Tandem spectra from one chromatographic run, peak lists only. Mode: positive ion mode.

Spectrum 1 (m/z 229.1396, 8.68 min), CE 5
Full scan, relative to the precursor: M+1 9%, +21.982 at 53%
strong (>30%): 169.971 221.167
medium (5-30%): 86.025 108.997 215.791

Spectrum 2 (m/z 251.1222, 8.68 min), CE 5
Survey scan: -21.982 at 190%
strong (>30%): 103.049 149.087 218.164 232.259 235.008

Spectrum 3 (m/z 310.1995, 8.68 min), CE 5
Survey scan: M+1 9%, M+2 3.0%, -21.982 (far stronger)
strong (>30%): 251.121
medium (5-30%): 93.029 174.004 175.010 202.171 219.825 229.820 269.057 303.332 310.200

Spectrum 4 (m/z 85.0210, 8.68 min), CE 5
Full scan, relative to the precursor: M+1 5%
strong (>30%): 56.569

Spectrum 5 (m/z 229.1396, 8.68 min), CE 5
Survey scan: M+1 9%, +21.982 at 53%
strong (>30%): 95.043 106.056 135.014 146.083 173.018 186.094 187.946 210.911

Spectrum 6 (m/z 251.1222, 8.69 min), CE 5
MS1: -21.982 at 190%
strong (>30%): 151.919 174.082 180.021 194.904 234.011

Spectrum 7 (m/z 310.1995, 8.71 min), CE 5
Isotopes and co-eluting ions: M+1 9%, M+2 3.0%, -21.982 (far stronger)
strong (>30%): 147.036 175.885 251.120 310.203

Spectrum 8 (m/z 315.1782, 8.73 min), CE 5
strong (>30%): 129.890 129.985 132.861 136.024 145.829 176.202 217.896 253.802 269.749 307.971

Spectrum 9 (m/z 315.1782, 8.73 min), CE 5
strong (>30%): 171.143 175.203 196.116
medium (5-30%): 129.010 180.872 187.107 249.832 250.835 255.874 294.329

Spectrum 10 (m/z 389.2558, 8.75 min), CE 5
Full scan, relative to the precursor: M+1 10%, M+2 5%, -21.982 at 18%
strong (>30%): 312.359 329.873 339.059 345.301 351.841 364.354 385.173 389.254
medium (5-30%): 264.240 265.960

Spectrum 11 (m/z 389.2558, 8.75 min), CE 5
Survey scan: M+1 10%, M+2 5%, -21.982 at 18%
strong (>30%): 189.969 389.250
medium (5-30%): 150.907 209.994 233.934 238.297 321.315 348.208 351.885 389.261

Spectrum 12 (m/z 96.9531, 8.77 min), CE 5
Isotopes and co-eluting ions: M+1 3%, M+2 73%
strong (>30%): 55.887 74.261 77.382 88.875 91.616
medium (5-30%): 53.695 53.846 76.981 79.794

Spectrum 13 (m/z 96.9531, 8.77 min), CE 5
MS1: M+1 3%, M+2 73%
strong (>30%): 68.460 83.751

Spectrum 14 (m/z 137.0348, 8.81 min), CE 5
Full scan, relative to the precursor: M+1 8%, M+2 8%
strong (>30%): 88.994 89.025 96.954 98.948 98.955 137.036
medium (5-30%): 75.096 115.957 117.945

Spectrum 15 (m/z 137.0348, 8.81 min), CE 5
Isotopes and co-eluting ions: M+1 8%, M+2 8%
strong (>30%): 96.952 97.927 98.955 137.035
medium (5-30%): 131.860

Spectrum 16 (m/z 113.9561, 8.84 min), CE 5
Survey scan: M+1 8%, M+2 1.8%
strong (>30%): 58.832 96.108 105.161

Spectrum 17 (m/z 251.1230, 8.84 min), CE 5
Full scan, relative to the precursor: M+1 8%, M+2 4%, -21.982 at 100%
strong (>30%): 125.110 130.920 155.079 158.035 161.842 173.022 239.134
medium (5-30%): 135.062 157.885 190.936

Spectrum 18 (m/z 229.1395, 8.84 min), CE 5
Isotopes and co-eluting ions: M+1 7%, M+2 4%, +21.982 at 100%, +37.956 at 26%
strong (>30%): 148.981 156.883 198.912 201.041 229.139

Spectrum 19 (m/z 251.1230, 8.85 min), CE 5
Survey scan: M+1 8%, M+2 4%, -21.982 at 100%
strong (>30%): 131.866 151.916 208.952 209.081 225.057 225.865 234.006 237.076 251.121

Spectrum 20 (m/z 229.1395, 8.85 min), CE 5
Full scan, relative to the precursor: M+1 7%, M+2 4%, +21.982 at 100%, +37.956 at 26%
strong (>30%): 85.021 170.992 207.830 229.138

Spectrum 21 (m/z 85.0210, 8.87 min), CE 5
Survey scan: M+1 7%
strong (>30%): 59.358
medium (5-30%): 60.032 61.435 77.949 82.026

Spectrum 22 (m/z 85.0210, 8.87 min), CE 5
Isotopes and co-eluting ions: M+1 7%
strong (>30%): 73.711

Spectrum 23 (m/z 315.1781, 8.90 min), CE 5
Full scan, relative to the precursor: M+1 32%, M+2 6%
strong (>30%): 66.070 87.888 138.996 227.150 251.892 315.175
medium (5-30%): 123.903 288.034 299.927 315.181

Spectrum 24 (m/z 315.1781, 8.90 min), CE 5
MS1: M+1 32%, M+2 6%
strong (>30%): 293.788 315.182
medium (5-30%): 145.128 214.085 223.219 223.740 312.771

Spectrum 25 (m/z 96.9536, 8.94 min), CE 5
strong (>30%): 82.874 87.903 92.986

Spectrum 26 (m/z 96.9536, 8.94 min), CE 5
strong (>30%): 78.677

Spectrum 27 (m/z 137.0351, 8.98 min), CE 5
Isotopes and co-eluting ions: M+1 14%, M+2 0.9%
strong (>30%): 96.954 98.953 99.949 125.112 137.036
medium (5-30%): 121.894 125.057

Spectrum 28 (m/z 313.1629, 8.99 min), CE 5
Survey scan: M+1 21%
strong (>30%): 191.086 313.164
medium (5-30%): 161.986 230.962 236.089 236.944 253.137 255.161 298.153 304.865

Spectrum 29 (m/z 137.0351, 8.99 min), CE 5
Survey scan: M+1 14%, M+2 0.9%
strong (>30%): 96.950 96.954 98.954
medium (5-30%): 57.927 137.033

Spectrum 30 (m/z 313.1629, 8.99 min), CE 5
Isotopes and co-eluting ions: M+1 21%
strong (>30%): 313.162
medium (5-30%): 196.955 253.137 254.912 269.702

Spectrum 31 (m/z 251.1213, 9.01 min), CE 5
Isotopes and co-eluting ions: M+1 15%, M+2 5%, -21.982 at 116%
strong (>30%): 130.045 133.906 161.900 168.905 251.124

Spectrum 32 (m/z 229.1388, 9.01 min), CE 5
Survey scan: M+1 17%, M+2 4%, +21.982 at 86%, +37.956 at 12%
strong (>30%): 159.918 196.941 203.110 224.787
medium (5-30%): 146.958 187.932

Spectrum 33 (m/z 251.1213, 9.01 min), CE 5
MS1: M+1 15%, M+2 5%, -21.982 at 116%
strong (>30%): 60.899 130.917 152.912 159.990 179.007 181.049 224.898 235.126 249.001 251.124

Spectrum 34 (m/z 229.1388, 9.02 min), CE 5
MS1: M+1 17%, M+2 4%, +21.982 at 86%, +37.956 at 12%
strong (>30%): 160.877 174.122 185.201 186.127 229.137

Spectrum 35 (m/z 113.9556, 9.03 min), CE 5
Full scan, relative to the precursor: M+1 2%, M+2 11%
strong (>30%): 54.025 101.418 112.141
medium (5-30%): 52.113 54.604 58.285 61.725 64.879 81.118 100.112

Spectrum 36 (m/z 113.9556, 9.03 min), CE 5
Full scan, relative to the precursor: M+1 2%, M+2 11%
strong (>30%): 71.931

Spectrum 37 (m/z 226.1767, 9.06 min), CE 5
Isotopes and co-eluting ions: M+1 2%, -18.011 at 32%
strong (>30%): 66.041 99.999 132.080 143.929 149.899 180.168 198.181 208.163 209.145 223.911

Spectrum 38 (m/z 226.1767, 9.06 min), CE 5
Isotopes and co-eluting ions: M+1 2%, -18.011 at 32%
strong (>30%): 81.064 95.080 99.907 163.106 185.878 212.142 226.174 226.180
medium (5-30%): 121.850

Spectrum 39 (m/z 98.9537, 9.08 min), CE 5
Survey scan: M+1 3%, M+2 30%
strong (>30%): 74.384 94.258 96.912
medium (5-30%): 51.439 52.101 74.080 75.531 83.455 85.591 88.167

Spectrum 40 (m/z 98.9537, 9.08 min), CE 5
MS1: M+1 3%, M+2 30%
strong (>30%): 51.902 84.465

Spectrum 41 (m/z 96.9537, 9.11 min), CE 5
strong (>30%): 58.987 63.013 76.894 76.913

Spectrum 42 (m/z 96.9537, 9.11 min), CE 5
strong (>30%): 82.864

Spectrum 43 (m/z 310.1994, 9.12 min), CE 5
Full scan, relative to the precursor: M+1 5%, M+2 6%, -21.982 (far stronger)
strong (>30%): 79.951 80.115 111.133 179.859 229.210 274.269
medium (5-30%): 194.028 250.903 256.296 268.763

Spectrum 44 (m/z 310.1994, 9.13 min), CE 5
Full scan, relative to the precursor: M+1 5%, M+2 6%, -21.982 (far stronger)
strong (>30%): 105.138 230.875 239.966 251.122 251.904 259.101 270.072 279.941 308.297 310.200

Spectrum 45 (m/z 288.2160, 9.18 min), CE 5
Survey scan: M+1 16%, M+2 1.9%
strong (>30%): 288.215
medium (5-30%): 145.922 198.018 243.977
weak (<5%): 85.021 89.055 144.096 229.138 267.254 280.235

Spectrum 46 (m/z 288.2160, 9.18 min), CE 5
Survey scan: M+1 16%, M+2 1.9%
strong (>30%): 288.216
medium (5-30%): 85.021 127.103
weak (<5%): 57.062 70.969 72.004 133.936 188.894 229.140 230.143

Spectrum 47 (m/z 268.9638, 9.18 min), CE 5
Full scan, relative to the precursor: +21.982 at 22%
strong (>30%): 68.940 75.034 122.080 144.975 194.070 212.083 240.993 242.868 252.202 268.961

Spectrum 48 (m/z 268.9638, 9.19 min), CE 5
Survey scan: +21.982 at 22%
strong (>30%): 71.916 93.958 98.985 102.022 141.034 144.975 146.972 175.113 224.013 268.963

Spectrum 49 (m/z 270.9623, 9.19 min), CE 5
strong (>30%): 108.997 117.114 139.894 207.892 210.786 210.966 211.859 250.826 257.156 270.962

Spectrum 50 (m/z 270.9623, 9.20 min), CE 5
strong (>30%): 144.958 145.937 146.970 160.079 170.992 196.107 220.946 250.300 252.909 270.959

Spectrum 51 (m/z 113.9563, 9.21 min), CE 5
strong (>30%): 57.766 65.474 69.537 69.894 73.617 77.687 84.562 86.797 95.366 113.954

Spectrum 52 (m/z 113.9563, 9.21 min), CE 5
strong (>30%): 55.986 97.951

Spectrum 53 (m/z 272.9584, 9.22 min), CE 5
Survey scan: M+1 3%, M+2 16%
strong (>30%): 146.973 191.004 208.967 231.959 248.847 256.109 272.961
medium (5-30%): 108.924 134.971 244.280

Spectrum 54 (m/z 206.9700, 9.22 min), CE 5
strong (>30%): 53.042 120.948 133.030 151.050 184.989 199.056 206.971
medium (5-30%): 50.015 54.069 108.099

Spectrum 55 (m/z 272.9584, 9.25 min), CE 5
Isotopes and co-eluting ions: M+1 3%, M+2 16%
strong (>30%): 172.928 188.896 232.871 232.945

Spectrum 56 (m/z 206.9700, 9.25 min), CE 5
strong (>30%): 169.334

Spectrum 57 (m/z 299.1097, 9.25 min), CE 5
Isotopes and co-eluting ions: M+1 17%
strong (>30%): 168.859 193.964 256.268 259.064 299.111
medium (5-30%): 173.017 184.916 238.121 269.967 280.892

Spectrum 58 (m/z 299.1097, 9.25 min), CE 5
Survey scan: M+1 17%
strong (>30%): 66.922 196.115 243.074 299.109
medium (5-30%): 164.966 199.053 245.079 272.229 293.255

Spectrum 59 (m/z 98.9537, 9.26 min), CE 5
strong (>30%): 52.246 57.310 68.114 70.817 75.455 88.782 97.346

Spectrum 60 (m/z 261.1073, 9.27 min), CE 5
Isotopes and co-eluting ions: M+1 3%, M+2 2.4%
strong (>30%): 100.884 183.981 191.003 254.195 255.019
medium (5-30%): 142.169 168.146 232.737 238.209 261.109

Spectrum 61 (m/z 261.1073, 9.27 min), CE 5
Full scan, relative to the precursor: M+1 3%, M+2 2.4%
strong (>30%): 129.926 146.992 180.063 219.777 261.106

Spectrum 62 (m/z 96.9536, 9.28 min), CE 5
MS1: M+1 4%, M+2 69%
strong (>30%): 51.230 69.185 81.616
medium (5-30%): 64.339 71.568

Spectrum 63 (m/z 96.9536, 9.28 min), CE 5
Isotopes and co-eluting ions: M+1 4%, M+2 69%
strong (>30%): 89.346

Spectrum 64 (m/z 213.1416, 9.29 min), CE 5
strong (>30%): 66.033 108.077 117.938 125.934 125.955 132.148 132.841 183.104 191.821 213.142

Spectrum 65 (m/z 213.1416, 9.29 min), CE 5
strong (>30%): 60.978 83.075 108.050 117.065 126.963 127.089 180.885 213.143

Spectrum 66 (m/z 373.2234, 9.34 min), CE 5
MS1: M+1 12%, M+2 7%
strong (>30%): 176.899 182.826 305.987 313.310 332.171 356.351 357.769 369.941 370.415 373.226

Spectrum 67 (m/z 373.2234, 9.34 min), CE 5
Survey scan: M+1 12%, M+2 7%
strong (>30%): 373.223
medium (5-30%): 158.902 206.076 222.774 241.102 276.976 300.927 316.370 343.881 361.773

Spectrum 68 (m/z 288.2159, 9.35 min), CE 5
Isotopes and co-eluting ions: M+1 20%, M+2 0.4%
strong (>30%): 288.213
medium (5-30%): 145.093 151.964 186.918 229.135 232.942 241.742 250.975 270.190 278.068

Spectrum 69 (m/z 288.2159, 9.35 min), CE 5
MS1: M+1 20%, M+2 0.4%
strong (>30%): 288.216
medium (5-30%): 238.007 270.148
weak (<5%): 85.021 169.009 204.957 239.846 275.998

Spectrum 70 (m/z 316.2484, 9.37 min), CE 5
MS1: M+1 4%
strong (>30%): 136.046 139.010 229.749 237.282 263.099 267.259 279.063 299.371 307.165 316.249

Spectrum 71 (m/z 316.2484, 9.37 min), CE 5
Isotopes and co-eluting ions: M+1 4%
strong (>30%): 115.114 302.731 316.246
medium (5-30%): 64.921 102.084 199.060 226.019 268.959 281.140 302.199

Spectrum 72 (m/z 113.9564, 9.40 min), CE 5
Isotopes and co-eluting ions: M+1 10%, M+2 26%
strong (>30%): 76.935 78.976 95.953 105.848

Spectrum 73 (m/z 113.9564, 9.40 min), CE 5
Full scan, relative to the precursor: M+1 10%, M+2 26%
strong (>30%): 62.493 76.997 99.724

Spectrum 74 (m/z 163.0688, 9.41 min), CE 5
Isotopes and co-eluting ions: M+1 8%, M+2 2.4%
strong (>30%): 84.914 87.901 96.075 122.005 124.956 138.895 145.058 148.090 163.068
medium (5-30%): 105.027

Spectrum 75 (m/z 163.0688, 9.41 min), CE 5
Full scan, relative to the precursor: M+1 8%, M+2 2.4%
strong (>30%): 51.714 62.559 109.093 123.650 143.764 163.067

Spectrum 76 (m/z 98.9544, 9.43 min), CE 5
strong (>30%): 78.357 80.946
medium (5-30%): 54.661 61.571 61.805 63.498 64.667 65.543 96.800

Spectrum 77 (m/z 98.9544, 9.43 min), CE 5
strong (>30%): 64.566

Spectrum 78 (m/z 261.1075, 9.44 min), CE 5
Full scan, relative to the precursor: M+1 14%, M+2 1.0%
strong (>30%): 261.108
weak (<5%): 83.038 148.808 163.000 175.217 181.010 215.832 217.154 222.937 244.122

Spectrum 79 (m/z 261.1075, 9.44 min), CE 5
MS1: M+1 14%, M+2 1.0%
strong (>30%): 261.109
medium (5-30%): 139.833
weak (<5%): 96.074 143.079 257.908

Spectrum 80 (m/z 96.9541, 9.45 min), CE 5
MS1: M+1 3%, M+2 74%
strong (>30%): 61.895 66.323 74.477 75.801 80.244 80.420

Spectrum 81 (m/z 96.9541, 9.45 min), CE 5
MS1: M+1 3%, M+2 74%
strong (>30%): 63.837 72.104 87.930

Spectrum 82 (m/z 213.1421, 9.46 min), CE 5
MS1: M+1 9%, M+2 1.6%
strong (>30%): 213.142
medium (5-30%): 63.896 105.062 168.885 188.190 204.921
weak (<5%): 158.146

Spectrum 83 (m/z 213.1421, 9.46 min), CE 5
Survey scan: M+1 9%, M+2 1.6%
strong (>30%): 188.989 213.141
medium (5-30%): 70.951 183.074 186.031

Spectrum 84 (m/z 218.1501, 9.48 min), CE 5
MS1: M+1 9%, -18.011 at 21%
strong (>30%): 67.027 82.095 218.149
medium (5-30%): 128.063 142.059 158.104 173.039 180.966 202.205 209.176

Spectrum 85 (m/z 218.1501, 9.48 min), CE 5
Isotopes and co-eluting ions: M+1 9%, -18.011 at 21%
strong (>30%): 81.061 139.072 145.058 159.109 180.961 187.104 218.149

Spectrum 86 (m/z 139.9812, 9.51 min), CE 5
strong (>30%): 98.953 100.950 109.932 124.034 139.985
medium (5-30%): 98.860 120.112

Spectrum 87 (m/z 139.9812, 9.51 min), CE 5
strong (>30%): 98.951 116.967 117.970
medium (5-30%): 100.948 139.981

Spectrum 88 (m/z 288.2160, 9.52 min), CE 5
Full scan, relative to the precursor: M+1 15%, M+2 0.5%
strong (>30%): 136.871 139.818 170.801 172.913 196.082 229.223 253.213 271.246 288.213 288.217

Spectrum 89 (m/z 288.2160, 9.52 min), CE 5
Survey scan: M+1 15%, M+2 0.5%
strong (>30%): 288.217
medium (5-30%): 60.073 85.020 104.973 123.850 157.884 246.845 249.841 261.032 269.238

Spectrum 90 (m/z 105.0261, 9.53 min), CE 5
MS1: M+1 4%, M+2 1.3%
strong (>30%): 62.533 64.184 76.761 77.165 97.289 105.024

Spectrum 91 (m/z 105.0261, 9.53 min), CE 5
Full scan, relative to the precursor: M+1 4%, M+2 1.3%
strong (>30%): 72.569 73.003

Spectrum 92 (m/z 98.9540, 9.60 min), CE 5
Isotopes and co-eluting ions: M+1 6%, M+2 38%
strong (>30%): 54.043 58.923 78.924 78.965

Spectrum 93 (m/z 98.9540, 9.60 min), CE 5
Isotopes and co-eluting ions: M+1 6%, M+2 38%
strong (>30%): 64.290 65.172

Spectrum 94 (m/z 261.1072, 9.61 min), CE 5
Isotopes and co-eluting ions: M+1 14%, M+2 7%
strong (>30%): 261.107
medium (5-30%): 51.014 51.067 65.030 82.992 157.893 199.960 213.905 224.111 247.052

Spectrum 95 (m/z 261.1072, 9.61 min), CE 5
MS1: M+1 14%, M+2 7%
strong (>30%): 261.104 261.109
medium (5-30%): 57.892 134.846 186.893 198.867 200.920 239.846

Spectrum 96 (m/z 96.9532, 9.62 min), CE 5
strong (>30%): 53.598 57.318 65.157 66.951 90.852
medium (5-30%): 69.059 78.300 82.597

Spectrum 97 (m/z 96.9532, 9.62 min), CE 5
strong (>30%): 63.584

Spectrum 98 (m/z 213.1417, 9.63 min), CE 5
strong (>30%): 62.083 101.932 103.945 122.917 129.057 169.144 171.107 188.036 210.044 213.144

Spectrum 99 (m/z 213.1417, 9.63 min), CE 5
strong (>30%): 155.914 190.871 197.251 213.144
medium (5-30%): 140.911

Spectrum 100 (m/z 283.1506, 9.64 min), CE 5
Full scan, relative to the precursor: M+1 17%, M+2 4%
strong (>30%): 120.132 137.120 146.066 156.038 179.028 192.151 225.254 241.065 243.085 283.149

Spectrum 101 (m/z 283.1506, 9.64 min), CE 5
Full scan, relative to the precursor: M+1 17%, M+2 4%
strong (>30%): 97.957 98.980 200.097 204.931 239.259 243.882 246.731 247.194

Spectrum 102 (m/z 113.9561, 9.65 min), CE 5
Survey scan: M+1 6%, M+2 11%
strong (>30%): 52.244 58.553 58.818 63.606 63.754 77.758 82.327 88.399 90.059 103.934

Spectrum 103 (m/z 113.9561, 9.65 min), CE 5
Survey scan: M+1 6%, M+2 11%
strong (>30%): 96.074

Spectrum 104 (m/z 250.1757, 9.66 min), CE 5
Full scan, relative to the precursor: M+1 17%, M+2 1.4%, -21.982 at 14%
strong (>30%): 139.005 250.174
medium (5-30%): 62.975 95.043 100.122 142.933 147.913 199.078 233.247

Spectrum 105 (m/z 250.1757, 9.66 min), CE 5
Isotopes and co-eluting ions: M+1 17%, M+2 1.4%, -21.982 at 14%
strong (>30%): 178.857 199.067 209.929 243.163 250.176
medium (5-30%): 169.046 169.903 179.912 204.100 232.888

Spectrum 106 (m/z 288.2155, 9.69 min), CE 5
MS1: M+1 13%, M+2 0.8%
strong (>30%): 175.161 234.004 271.235 288.216
medium (5-30%): 136.840 141.144 162.097 171.187 197.218 217.751

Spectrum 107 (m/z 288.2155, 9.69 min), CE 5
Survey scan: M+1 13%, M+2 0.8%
strong (>30%): 288.215
medium (5-30%): 83.899 123.004 127.106 135.994 137.154 156.857 224.196 227.068 264.974

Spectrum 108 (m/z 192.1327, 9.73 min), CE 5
strong (>30%): 60.889 91.048 112.073 114.103 119.044 128.077 152.899 175.141 176.149 192.136

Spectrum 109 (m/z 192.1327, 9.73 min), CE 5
strong (>30%): 76.999 119.041 136.966 192.132
medium (5-30%): 65.038 91.049 101.036 118.060 169.803

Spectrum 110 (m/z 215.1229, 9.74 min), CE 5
strong (>30%): 63.992 65.068 81.987 99.040 120.885 215.120

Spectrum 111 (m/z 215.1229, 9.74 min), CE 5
strong (>30%): 130.958 147.989 149.155 173.857 174.855 212.749 215.123

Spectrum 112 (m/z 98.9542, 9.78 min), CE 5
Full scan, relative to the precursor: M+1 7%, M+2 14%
strong (>30%): 57.874 59.699 74.287 78.992 80.144

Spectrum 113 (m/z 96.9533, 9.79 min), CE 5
strong (>30%): 51.802 58.110 63.597 70.394 76.845 77.022 78.177

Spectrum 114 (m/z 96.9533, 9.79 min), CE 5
strong (>30%): 94.259

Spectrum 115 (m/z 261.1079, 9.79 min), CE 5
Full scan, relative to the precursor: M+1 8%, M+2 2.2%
strong (>30%): 199.862 219.097 219.116 228.236 232.886 255.088
medium (5-30%): 142.918 162.964 189.084 255.268

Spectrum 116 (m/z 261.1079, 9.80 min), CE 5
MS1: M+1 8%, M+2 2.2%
strong (>30%): 150.906 156.865 163.003 176.138 177.123 185.082 193.080 230.062 232.145 246.062

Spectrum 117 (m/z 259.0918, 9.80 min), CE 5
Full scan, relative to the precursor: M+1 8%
strong (>30%): 98.990 133.092 158.071 187.903 195.998 196.826 224.186 232.045 246.182 259.092

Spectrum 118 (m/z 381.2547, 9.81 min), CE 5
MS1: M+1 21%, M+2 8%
strong (>30%): 323.863 337.310 381.260
medium (5-30%): 247.163 325.048 332.229 347.978 381.251

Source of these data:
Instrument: Waters SYNAPT G2-S
